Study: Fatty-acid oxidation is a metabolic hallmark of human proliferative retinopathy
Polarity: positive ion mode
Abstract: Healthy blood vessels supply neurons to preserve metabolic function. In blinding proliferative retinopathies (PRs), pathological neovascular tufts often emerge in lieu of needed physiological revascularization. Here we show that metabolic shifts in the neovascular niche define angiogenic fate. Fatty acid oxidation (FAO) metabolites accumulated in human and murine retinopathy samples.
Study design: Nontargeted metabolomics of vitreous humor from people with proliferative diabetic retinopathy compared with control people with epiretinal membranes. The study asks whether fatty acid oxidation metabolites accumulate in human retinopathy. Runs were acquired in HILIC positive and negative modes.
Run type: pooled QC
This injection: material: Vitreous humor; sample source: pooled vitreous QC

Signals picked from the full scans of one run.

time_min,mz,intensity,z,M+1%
8.49,144.982,1.7e6,-,-
8.50,160.133,2.9e6,-,-
8.51,139.988,2.3e6,-,-
8.53,160.133,1.2e7,1,9
8.53,140.996,1.7e6,1,4
8.56,160.134,1.3e7,1,8
8.56,184.986,5.5e6,1,5
8.56,198.088,3.3e6,1,8
8.56,139.988,2.9e6,1,4
8.56,140.996,1.8e6,1,4
8.56,143.959,2.1e6,1,4
8.58,182.986,2.6e6,-,-
8.59,141.959,2.0e6,1,2
8.59,151.036,1.7e6,-,-
8.60,110.009,2.0e6,-,-
8.61,128.019,2.1e6,-,-
8.62,82.537,2.8e6,-,-
8.62,94.045,2.6e6,-,-
8.62,123.041,2.1e6,-,-
8.64,110.009,2.9e7,1,4
8.64,182.986,1.8e6,-,-
8.66,128.020,1.5e7,1,3
8.66,265.016,1.1e7,1,22
8.66,94.045,6.8e6,1,1
8.66,242.000,6.8e6,1,3
8.66,123.041,5.0e6,1,11
8.66,223.989,4.8e6,1,4
8.66,158.027,2.6e6,-,-
8.66,169.046,2.3e6,1,5
8.66,82.014,2.1e6,1,3
8.67,151.036,8.8e7,1,5
8.67,152.036,1.1e7,1,8
8.67,82.537,5.3e6,1,2
8.67,129.066,4.9e6,-,-
8.67,129.020,2.0e6,1,8
8.68,110.009,3.6e7,1,3
8.68,111.010,4.5e6,1,6
8.68,192.062,2.7e6,1,8
8.69,129.066,7.2e6,1,5
8.69,111.010,4.5e6,-,-
